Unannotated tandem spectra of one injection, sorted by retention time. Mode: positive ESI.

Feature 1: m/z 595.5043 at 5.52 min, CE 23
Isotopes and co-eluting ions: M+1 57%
<masses>184.073 228.968 338.216 429.734 573.131</masses>
<heights>54 100 36 34 37</heights>

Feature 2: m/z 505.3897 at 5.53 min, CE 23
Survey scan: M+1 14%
<masses>228.963 278.018 382.758 408.346 417.035 476.033</masses>
<heights>64 60 61 54 100 52</heights>

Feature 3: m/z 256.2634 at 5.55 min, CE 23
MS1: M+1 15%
<masses>256.263</masses>
<heights>100</heights>

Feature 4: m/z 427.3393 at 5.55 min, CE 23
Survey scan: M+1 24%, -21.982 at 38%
<masses>80.948 124.895 140.175 164.901 315.158 371.221 378.762 427.340</masses>
<heights>1 1 1 1 1 5 1 100</heights>

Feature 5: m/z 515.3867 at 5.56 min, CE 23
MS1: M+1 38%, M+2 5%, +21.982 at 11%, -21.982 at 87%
<masses>104.107 124.069 184.073 228.968 332.321 431.172 497.375 515.386</masses>
<heights>37 1 36 1 1 1 15 100</heights>

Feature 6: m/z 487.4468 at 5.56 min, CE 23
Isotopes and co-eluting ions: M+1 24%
<masses>80.968 88.979 163.820 193.835 196.209 234.944 279.085 469.184</masses>
<heights>65 89 67 65 75 69 60 100</heights>

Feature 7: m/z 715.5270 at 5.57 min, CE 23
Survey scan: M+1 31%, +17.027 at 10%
<masses>99.085 184.073 317.172 331.892 415.122 459.448 601.430 683.502 696.270</masses>
<heights>14 100 11 11 12 14 12 52 12</heights>

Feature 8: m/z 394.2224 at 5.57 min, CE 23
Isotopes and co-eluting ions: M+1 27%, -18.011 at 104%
<masses>97.872 101.060 128.865 136.994 202.089 253.776 298.141 378.224</masses>
<heights>59 64 70 77 100 60 58 63</heights>

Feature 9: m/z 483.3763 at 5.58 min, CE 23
<masses>272.204 273.711 283.175 415.193 427.285</masses>
<heights>12 12 17 22 100</heights>

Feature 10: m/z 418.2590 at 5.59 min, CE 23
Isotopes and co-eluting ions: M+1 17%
<masses>88.939 135.122 163.140 202.066 228.967 238.732 399.453</masses>
<heights>42 49 47 100 93 46 48</heights>

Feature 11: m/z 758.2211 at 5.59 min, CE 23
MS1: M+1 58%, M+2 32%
<masses>149.045 184.074 221.084 239.094 281.051 295.103 299.062 341.018 355.070 359.029 415.036 429.088 503.108 723.593</masses>
<heights>13 26 18 19 45 13 100 14 41 34 43 58 59 13</heights>

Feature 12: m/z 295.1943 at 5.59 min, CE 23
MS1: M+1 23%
<masses>50.035 56.051 96.894 134.924 228.969 295.194</masses>
<heights>2 2 2 2 6 100</heights>

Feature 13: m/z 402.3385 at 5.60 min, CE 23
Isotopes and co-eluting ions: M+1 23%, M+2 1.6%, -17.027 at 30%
<masses>56.075 180.960 202.089 226.847 267.268 270.173 402.344</masses>
<heights>29 30 56 33 32 33 100</heights>

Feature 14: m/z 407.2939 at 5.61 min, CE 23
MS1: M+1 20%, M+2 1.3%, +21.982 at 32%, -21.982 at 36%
<masses>407.164 407.294</masses>
<heights>1 100</heights>

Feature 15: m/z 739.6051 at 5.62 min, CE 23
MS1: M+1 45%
<masses>92.005 96.114 184.074 228.963 396.091 437.124 469.675 554.997 678.283</masses>
<heights>53 40 100 54 42 51 43 50 41</heights>

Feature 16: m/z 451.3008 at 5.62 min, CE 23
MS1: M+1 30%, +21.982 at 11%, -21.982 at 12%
<masses>451.170 451.301</masses>
<heights>2 100</heights>

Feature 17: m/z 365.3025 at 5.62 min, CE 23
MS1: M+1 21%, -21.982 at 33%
<masses>365.302</masses>
<heights>100</heights>

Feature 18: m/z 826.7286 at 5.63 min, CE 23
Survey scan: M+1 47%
<masses>102.128</masses>
<heights>100</heights>

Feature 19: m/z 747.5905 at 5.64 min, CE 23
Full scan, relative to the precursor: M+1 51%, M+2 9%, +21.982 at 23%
<masses>100.016 106.099 115.032 184.073 228.972 346.364 428.516 429.274 747.591</masses>
<heights>1 1 1 3 1 1 1 1 100</heights>

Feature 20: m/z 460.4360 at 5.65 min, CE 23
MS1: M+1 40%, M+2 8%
<masses>52.049 78.989 86.088 150.068 181.081 202.090 250.824 323.227</masses>
<heights>56 56 64 53 56 100 74 68</heights>

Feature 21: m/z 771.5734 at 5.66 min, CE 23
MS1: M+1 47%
<masses>117.149 129.013 132.034 165.990 168.900 184.073 194.060 202.089 429.278 725.598 771.579</masses>
<heights>13 14 13 12 12 24 11 21 15 14 100</heights>

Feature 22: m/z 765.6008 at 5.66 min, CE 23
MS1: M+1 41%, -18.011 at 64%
<masses>172.073 184.073 202.089 223.986 395.207 438.135 533.619 537.429 580.097 603.942</masses>
<heights>25 100 56 24 28 30 28 26 28 27</heights>

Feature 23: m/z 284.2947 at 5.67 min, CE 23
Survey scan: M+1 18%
<masses>284.294</masses>
<heights>100</heights>

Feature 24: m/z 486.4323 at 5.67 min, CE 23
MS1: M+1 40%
<masses>71.097 88.978 174.044 186.205 202.090 209.756 228.965 335.308 429.275</masses>
<heights>40 48 41 38 69 44 100 42 69</heights>

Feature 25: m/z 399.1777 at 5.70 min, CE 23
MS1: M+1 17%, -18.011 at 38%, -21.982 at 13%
<masses>116.107 134.118 135.121 152.907 228.969 323.294 324.298 380.351 381.354 399.177</masses>
<heights>3 3 1 1 1 1 1 2 2 100</heights>

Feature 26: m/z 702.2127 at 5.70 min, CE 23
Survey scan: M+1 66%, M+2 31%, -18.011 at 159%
<masses>78.935 119.015 133.086 178.805 181.863 184.073 202.089 307.698 332.135 355.070</masses>
<heights>18 20 26 17 17 100 31 16 17 24</heights>

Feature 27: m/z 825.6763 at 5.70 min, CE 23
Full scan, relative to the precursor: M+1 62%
<masses>117.091 138.837 171.125 175.133 184.073 233.174 241.033 318.195 337.181 492.412 523.639 541.392</masses>
<heights>81 30 27 100 35 57 24 33 29 26 26 38</heights>

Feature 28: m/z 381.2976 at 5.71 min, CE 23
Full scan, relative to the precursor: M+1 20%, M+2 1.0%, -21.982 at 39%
<masses>202.078 381.298</masses>
<heights>2 100</heights>

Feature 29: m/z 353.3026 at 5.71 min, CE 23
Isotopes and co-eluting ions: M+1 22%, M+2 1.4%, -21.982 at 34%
<masses>202.078 353.302</masses>
<heights>1 100</heights>

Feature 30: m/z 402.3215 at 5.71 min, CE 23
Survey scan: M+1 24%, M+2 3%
<masses>54.952 88.059 104.057 145.842 228.968 384.335 385.979 396.880</masses>
<heights>68 83 60 72 87 100 66 72</heights>

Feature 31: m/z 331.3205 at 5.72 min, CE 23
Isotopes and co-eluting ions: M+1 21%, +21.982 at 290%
<masses>117.916 135.821 141.070 150.820 183.228 229.133 266.274 281.211 297.894 325.660</masses>
<heights>74 87 80 93 85 89 87 83 85 100</heights>

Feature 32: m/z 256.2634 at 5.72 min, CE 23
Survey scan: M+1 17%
<masses>256.263</masses>
<heights>100</heights>

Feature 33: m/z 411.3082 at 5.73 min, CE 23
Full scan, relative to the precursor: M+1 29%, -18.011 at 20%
<masses>62.968 82.923 125.021 149.885 228.964 301.142 411.309</masses>
<heights>29 30 31 27 52 37 100</heights>

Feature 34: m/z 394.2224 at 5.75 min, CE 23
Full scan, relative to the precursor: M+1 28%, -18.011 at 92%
<masses>175.083 213.972 228.960 228.972</masses>
<heights>61 68 100 79</heights>

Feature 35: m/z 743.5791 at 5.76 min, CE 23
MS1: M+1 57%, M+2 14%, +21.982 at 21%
<masses>125.978 144.975 184.074 203.866 228.970 236.287 267.988 281.139 488.517 680.439</masses>
<heights>39 36 100 36 43 49 36 35 38 33</heights>

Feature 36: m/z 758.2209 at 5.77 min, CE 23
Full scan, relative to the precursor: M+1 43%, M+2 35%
<masses>149.045 184.073 221.084 225.044 239.095 281.051 295.103 299.062 341.019 355.070 359.029 415.036 429.089 503.107</masses>
<heights>16 28 24 8 18 49 8 100 16 46 35 48 60 72</heights>

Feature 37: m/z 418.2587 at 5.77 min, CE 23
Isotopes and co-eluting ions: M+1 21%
<masses>56.982 165.975 320.109</masses>
<heights>97 100 92</heights>

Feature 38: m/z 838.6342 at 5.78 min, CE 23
<masses>173.154 175.133 184.074 202.089 228.966 231.196 233.175 289.238 327.774 349.262 463.365 652.638 665.065 726.240</masses>
<heights>100 24 9 13 11 30 34 9 7 11 8 7 7 9</heights>

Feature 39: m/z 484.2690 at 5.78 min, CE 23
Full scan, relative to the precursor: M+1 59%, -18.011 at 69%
<masses>60.951 71.919 74.965 88.978 89.060 165.988 201.001 314.344 380.383 383.393 391.693 466.425 484.275</masses>
<heights>8 7 7 8 7 8 7 10 8 9 7 10 100</heights>

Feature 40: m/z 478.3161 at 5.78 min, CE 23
<masses>51.975 135.884 251.813 297.232 375.872 404.372 433.405</masses>
<heights>66 72 72 72 74 69 100</heights>

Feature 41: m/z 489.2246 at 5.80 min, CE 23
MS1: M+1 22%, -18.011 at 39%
<masses>57.975 75.032 88.978 99.110 183.156 211.161 217.984 228.965 328.399 377.189 400.986 418.995 433.251 489.226</masses>
<heights>1 1 2 2 1 2 2 2 1 5 2 2 5 100</heights>

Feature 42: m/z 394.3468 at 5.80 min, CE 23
<masses>53.066 135.122 159.951 202.089 216.205 394.347</masses>
<heights>3 3 3 6 3 100</heights>

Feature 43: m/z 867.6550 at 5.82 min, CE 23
<masses>173.154 175.133 184.073 228.967 231.195 233.175 241.866 260.877 624.416 735.628</masses>
<heights>100 48 24 22 38 31 16 17 14 14</heights>

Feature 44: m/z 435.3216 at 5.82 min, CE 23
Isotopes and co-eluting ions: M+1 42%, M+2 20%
<masses>122.031 223.888 228.970</masses>
<heights>67 69 100</heights>

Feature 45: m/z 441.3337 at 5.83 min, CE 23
<masses>57.049 99.050 228.964 347.804 441.333</masses>
<heights>1 1 1 1 100</heights>

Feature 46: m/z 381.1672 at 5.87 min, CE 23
<masses>65.889 125.001 228.964 381.167</masses>
<heights>2 2 3 100</heights>

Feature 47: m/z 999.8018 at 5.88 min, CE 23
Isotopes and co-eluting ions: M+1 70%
<masses>117.091 175.133 233.176 418.091 465.013 921.508 935.726</masses>
<heights>100 55 55 36 37 38 41</heights>

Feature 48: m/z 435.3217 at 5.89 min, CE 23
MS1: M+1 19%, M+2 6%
<masses>67.991 89.970 111.847 228.966</masses>
<heights>47 49 44 100</heights>

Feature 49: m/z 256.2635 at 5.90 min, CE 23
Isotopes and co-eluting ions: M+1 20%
<masses>256.263</masses>
<heights>100</heights>

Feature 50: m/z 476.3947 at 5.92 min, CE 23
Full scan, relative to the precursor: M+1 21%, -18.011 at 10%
<masses>52.885 53.709 58.726 66.007 75.506 92.661 112.991 132.364 284.993 305.635</masses>
<heights>100 68 63 71 63 63 69 68 66 79</heights>

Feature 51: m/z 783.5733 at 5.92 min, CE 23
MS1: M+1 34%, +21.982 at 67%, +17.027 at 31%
<masses>95.864 135.835 184.073 193.850 267.938 403.912</masses>
<heights>10 11 100 9 11 12</heights>

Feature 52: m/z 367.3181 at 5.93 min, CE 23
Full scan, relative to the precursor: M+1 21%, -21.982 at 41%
<masses>367.318</masses>
<heights>100</heights>

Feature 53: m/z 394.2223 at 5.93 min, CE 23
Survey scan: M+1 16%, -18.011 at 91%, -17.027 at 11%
<masses>69.064 190.865 201.211 228.970 235.040 273.326 282.099 373.303</masses>
<heights>81 100 79 85 84 83 85 84</heights>

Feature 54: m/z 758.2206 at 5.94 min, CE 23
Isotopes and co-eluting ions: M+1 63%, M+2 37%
<masses>149.045 167.055 184.074 221.085 225.043 239.095 281.051 299.062 341.019 355.070 359.029 415.036 429.088 503.108</masses>
<heights>9 9 48 16 11 9 32 100 11 48 36 42 66 55</heights>

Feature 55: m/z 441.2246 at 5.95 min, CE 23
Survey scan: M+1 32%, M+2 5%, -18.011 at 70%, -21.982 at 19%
<masses>79.984 138.899 153.945 396.683 441.224</masses>
<heights>1 1 1 1 100</heights>

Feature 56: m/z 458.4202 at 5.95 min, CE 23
<masses>90.977 200.243 215.972 228.959 228.971 338.770</masses>
<heights>80 55 60 75 100 60</heights>

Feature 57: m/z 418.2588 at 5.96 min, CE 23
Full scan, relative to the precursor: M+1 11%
<masses>66.935 119.950 154.942</masses>
<heights>100 92 72</heights>

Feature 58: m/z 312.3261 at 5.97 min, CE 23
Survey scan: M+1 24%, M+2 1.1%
<masses>311.988 312.326</masses>
<heights>1 100</heights>

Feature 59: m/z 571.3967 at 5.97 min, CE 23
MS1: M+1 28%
<masses>126.900 150.895 151.994 228.968 233.835 280.134 571.396</masses>
<heights>2 1 1 2 1 2 100</heights>

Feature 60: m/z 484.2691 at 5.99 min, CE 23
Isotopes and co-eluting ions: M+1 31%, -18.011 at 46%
<masses>89.060 138.840 220.237 228.965 234.031 353.897 366.290 399.180 467.358 484.275</masses>
<heights>9 9 8 16 6 8 7 9 12 100</heights>

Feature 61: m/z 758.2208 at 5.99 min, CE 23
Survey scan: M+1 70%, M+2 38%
<masses>184.073 221.084 281.050 299.062 300.062 355.070 356.072 360.030 415.038 416.037 429.089 430.090 503.108 504.107</masses>
<heights>100 18 32 67 37 30 23 23 23 38 38 45 29 38</heights>

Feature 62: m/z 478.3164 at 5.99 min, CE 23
<masses>86.070 106.002 119.973 168.833 355.395 427.304</masses>
<heights>100 85 92 89 87 93</heights>

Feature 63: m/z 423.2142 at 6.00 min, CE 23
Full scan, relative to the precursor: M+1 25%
<masses>64.884 79.113 82.985 130.006 138.946 165.866 228.963 423.214</masses>
<heights>2 2 2 2 2 2 3 100</heights>

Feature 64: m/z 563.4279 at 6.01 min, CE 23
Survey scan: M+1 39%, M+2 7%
<masses>397.331 563.428</masses>
<heights>1 100</heights>

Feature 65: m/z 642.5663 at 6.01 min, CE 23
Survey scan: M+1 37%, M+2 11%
<masses>102.128 135.081 166.838 184.073 191.107 261.944 607.353 616.402 639.368</masses>
<heights>58 34 38 89 100 38 33 34 40</heights>

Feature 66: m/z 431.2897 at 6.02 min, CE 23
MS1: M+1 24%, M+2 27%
<masses>82.076 202.089 228.971 361.027 390.896</masses>
<heights>71 100 60 80 62</heights>

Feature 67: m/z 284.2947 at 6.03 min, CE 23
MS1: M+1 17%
<masses>284.294</masses>
<heights>100</heights>

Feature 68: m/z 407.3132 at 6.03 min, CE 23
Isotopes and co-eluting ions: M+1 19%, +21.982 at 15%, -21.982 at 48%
<masses>89.948 111.989 147.936 228.972 340.204 407.313</masses>
<heights>1 1 1 1 1 100</heights>

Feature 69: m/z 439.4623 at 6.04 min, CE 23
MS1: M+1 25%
<masses>51.215 55.588 63.111 98.698 140.359 200.806</masses>
<heights>70 73 76 86 100 82</heights>

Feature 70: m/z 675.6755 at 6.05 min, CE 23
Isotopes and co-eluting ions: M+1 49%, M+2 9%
<masses>89.060 90.946 134.019 184.073 228.960 338.342 438.197 440.900 650.041</masses>
<heights>29 19 22 100 23 31 22 21 20</heights>

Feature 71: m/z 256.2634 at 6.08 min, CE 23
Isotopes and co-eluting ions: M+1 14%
<masses>256.263</masses>
<heights>100</heights>

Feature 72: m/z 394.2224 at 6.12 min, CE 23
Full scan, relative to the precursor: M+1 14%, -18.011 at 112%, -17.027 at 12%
<masses>161.004 202.089 228.963 245.106 253.189 289.059 385.235</masses>
<heights>47 100 93 45 47 50 51</heights>

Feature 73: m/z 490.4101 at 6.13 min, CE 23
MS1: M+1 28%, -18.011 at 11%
<masses>66.928 134.026 193.106 228.967 374.820 377.186 378.191 433.249 434.254 454.961</masses>
<heights>9 8 9 19 8 41 66 21 100 9</heights>

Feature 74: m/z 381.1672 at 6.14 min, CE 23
<masses>174.859 185.166 381.167</masses>
<heights>2 2 100</heights>

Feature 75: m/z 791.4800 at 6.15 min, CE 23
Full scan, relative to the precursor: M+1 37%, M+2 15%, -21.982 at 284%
<masses>121.042 184.073 185.076 228.968 369.309 386.142 606.555 695.892 791.480</masses>
<heights>1 11 2 2 1 1 5 1 100</heights>

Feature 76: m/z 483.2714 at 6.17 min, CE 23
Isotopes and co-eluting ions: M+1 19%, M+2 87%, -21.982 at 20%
<masses>58.960 72.092 73.958 133.085 149.858 164.090 228.967 419.224</masses>
<heights>52 64 55 70 63 60 100 63</heights>

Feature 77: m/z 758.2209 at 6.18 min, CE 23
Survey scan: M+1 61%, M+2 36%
<masses>149.045 184.073 221.084 239.095 281.051 299.062 355.070 359.028 415.037 429.088 433.232 445.233 447.248 503.107</masses>
<heights>17 44 27 19 48 100 45 38 35 72 48 64 16 58</heights>

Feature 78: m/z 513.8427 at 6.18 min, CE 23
<masses>69.012 84.892 85.010 97.944 139.051 182.109 202.089 224.147 228.962 345.014 367.759 508.760</masses>
<heights>52 53 47 45 55 56 100 50 59 51 53 54</heights>

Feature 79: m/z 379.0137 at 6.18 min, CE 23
<masses>202.089 228.967 270.095 351.822 366.960</masses>
<heights>100 73 47 42 44</heights>

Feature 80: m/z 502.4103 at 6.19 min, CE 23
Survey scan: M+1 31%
<masses>58.014 83.927 97.903 172.979 195.817 202.066 202.089 228.960 228.974 231.185 281.049 299.061 415.037 421.827</masses>
<heights>43 42 44 50 45 79 82 88 78 44 46 100 88 47</heights>

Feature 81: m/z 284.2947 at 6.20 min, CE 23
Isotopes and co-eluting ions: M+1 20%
<masses>284.294</masses>
<heights>100</heights>

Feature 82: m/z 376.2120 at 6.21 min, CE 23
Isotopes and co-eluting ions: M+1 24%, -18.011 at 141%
<masses>65.021 108.946 228.963 274.311 278.223 360.020</masses>
<heights>64 61 100 56 63 64</heights>

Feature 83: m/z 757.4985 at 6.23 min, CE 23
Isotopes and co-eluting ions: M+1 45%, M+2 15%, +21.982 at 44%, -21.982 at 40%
<masses>239.095 281.051 299.062 341.017 355.070 359.028 415.035 429.088 431.217 433.232 445.232 447.247 503.107 757.497</masses>
<heights>19 33 100 18 42 32 35 57 51 100 90 56 58 63</heights>

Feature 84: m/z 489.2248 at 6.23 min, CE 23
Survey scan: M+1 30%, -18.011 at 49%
<masses>88.978 202.078 222.748 332.852 377.187 400.983 418.998 433.250 489.225</masses>
<heights>1 11 1 1 17 2 2 17 100</heights>

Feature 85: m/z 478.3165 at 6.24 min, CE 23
<masses>56.938 148.996 161.916 294.315 465.108</masses>
<heights>86 100 82 79 78</heights>

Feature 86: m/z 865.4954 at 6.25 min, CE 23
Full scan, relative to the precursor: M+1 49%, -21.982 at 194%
<masses>127.851 156.016 173.952 184.073 218.744 220.824 365.852 457.843 509.204 664.358 865.493</masses>
<heights>1 1 1 2 1 1 1 1 4 2 100</heights>

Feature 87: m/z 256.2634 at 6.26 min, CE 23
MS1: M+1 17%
<masses>256.263</masses>
<heights>100</heights>

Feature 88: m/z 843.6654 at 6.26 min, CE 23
<masses>133.086 184.074 202.078 283.020 339.290 385.274 407.256 447.256 459.248 460.252 505.232 506.235 559.383</masses>
<heights>4 6 13 6 7 4 10 3 39 4 100 8 11</heights>

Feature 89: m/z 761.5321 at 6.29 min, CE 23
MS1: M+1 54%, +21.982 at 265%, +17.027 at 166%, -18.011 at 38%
<masses>179.093 184.073 185.077 258.307 299.062 300.063 301.059 339.289 356.070 417.035 418.034 431.086 505.107 506.105</masses>
<heights>7 100 10 8 16 15 13 19 9 12 9 14 14 12</heights>

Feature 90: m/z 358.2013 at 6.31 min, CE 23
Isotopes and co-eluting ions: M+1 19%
<masses>358.071 358.200 358.307 358.368</masses>
<heights>13 10 15 100</heights>

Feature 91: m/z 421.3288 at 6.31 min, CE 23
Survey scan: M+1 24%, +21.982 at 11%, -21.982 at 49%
<masses>57.975 163.195 206.157 228.965 238.126 421.328</masses>
<heights>1 1 1 1 1 100</heights>

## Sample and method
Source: Homo sapiens
MS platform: Thermo Orbitrap Exploris 240
This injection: treatment: HCMV infection (TB40/E-GFP); strain: HFF-hTERT fibroblasts; material: cultured fibroblast cells; time: 72 hours post infection; chromatography: Reversed phase; Phenomenex Kinetex C18 (100 x 2.1mm,2.6um)
Project: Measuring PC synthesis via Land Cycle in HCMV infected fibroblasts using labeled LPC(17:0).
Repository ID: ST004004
